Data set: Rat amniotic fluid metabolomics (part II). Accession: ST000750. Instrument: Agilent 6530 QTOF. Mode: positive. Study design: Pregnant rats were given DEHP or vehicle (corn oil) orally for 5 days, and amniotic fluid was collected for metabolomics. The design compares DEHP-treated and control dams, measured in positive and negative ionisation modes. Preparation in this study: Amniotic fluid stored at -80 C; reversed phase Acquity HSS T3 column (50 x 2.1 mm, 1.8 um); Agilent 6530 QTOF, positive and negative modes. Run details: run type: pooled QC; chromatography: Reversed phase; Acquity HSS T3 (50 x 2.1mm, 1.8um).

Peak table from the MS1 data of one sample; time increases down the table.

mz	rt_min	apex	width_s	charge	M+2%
447.136	3.58	3.7e3	7	1	-
147.109	3.58	2.3e3	8	-	-
245.048	3.59	2.4e3	8	-	-
312.131	3.62	5.7e3	9	-	-
118.086	3.62	4.6e3	93	-	-
143.997	3.63	2.4e3	6	-	-
334.113	3.64	9.5e3	4	1	-
460.196	3.67	2.1e3	4	1	-
367.151	3.68	2.2e3	7	1	-
89.531	3.70	7.3e3	5	-	-
181.083	3.71	2.2e3	5	-	-
201.044	3.72	7.4e3	5	1	-
98.537	3.72	3.1e3	5	-	-
197.128	3.73	2.4e3	6	-	-
184.992	3.74	2.0e3	12	-	-
107.542	3.75	2.7e3	6	-	-
215.096	3.76	1.1e4	5	1	-
219.055	3.76	8.8e3	5	-	-
158.003	3.77	5.8e3	124	-	-
59.050	3.77	5.2e3	5	1	-
129.979	3.77	2.4e3	10	-	-
158.996	3.77	2.0e3	14	-	-
131.523	3.81	3.1e3	5	-	-
111.010	3.81	2.1e3	12	-	-
158.999	3.82	2.0e3	4	-	-
136.058	3.85	2.6e3	6	-	-
461.213	3.86	4.1e3	3	1	-
376.195	3.87	3.5e3	4	-	-
185.128	3.89	5.3e3	6	1	-
144.000	3.90	2.3e3	4	-	-
272.136	3.90	2.0e3	10	-	-
153.138	3.91	3.6e3	4	-	-
143.996	3.95	2.8e3	12	-	-
304.151	3.96	2.4e3	14	-	-
143.034	3.97	2.3e3	48	-	-
129.979	4.00	2.4e3	9	-	-
130.004	4.00	2.0e3	9	-	-
158.996	4.02	2.3e3	9	-	-
178.083	4.02	2.0e3	6	-	-
178.122	4.04	2.2e3	57	-	-
244.155	4.06	2.1e3	3	-	-
181.086	4.07	3.8e3	4	-	-
229.153	4.08	2.9e3	14	1	-
132.004	4.10	3.5e3	65	-	-
187.094	4.10	2.4e3	5	-	-
224.091	4.10	2.0e3	4	-	-
224.095	4.12	2.1e3	10	-	-
217.095	4.13	5.2e3	6	-	-
236.128	4.14	5.0e3	5	1	-
286.140	4.14	2.6e3	9	-	-
139.072	4.17	4.1e3	5	-	-
139.074	4.17	3.8e3	5	-	-
171.112	4.17	2.2e3	5	-	-
142.966	4.18	4.0e3	72	-	-
296.137	4.20	5.4e3	4	1	-
129.979	4.22	2.8e3	17	-	-
182.079	4.22	2.3e3	9	-	-
220.119	4.27	3.3e3	4	-	-
215.023	4.29	5.3e3	9	-	-
262.149	4.29	3.8e3	6	-	-
226.017	4.29	2.2e3	8	-	-
251.071	4.30	5.9e3	7	1	-
175.033	4.30	5.1e3	8	1	-
143.998	4.30	2.8e3	22	-	-
281.114	4.31	3.5e3	9	-	-
129.983	4.32	2.8e3	3	-	-
135.102	4.33	2.6e3	5	-	-
158.995	4.34	2.1e3	5	-	-
158.116	4.36	6.7e3	5	-	-
166.083	4.39	2.4e3	10	-	-
247.083	4.41	3.7e3	4	-	-
158.997	4.42	2.4e3	45	-	-
247.173	4.43	3.1e3	6	1	-
249.158	4.45	1.1e4	4	1	-
227.175	4.45	4.0e3	4	-	-
97.037	4.45	3.0e3	5	-	-
117.550	4.45	2.0e3	5	-	-
198.045	4.46	4.4e3	4	-	-
320.079	4.47	2.2e3	5	1	-
129.984	4.48	3.2e3	5	-	-
229.155	4.49	4.9e3	13	-	-
151.036	4.50	2.1e3	23	-	-
333.695	4.53	3.1e3	16	-	-
129.981	4.55	2.8e3	4	-	-
248.118	4.58	2.9e3	9	-	-
110.009	4.58	5.0e3	113	1	-
179.067	4.63	2.2e3	5	-	-
164.071	4.65	3.4e3	5	-	-
129.984	4.66	2.8e3	8	-	-
186.054	4.66	2.1e3	4	-	-
153.028	4.68	3.0e3	10	-	-
211.047	4.68	2.3e3	5	-	-
175.034	4.69	7.3e3	10	1	-
242.065	4.69	2.7e3	9	-	-
215.023	4.70	7.4e3	9	-	-
226.017	4.70	3.6e3	9	-	-
189.532	4.70	3.4e3	6	2	-
267.046	4.70	2.8e3	8	-	-
321.064	4.70	2.7e3	6	-	-
166.053	4.70	2.7e3	5	-	-
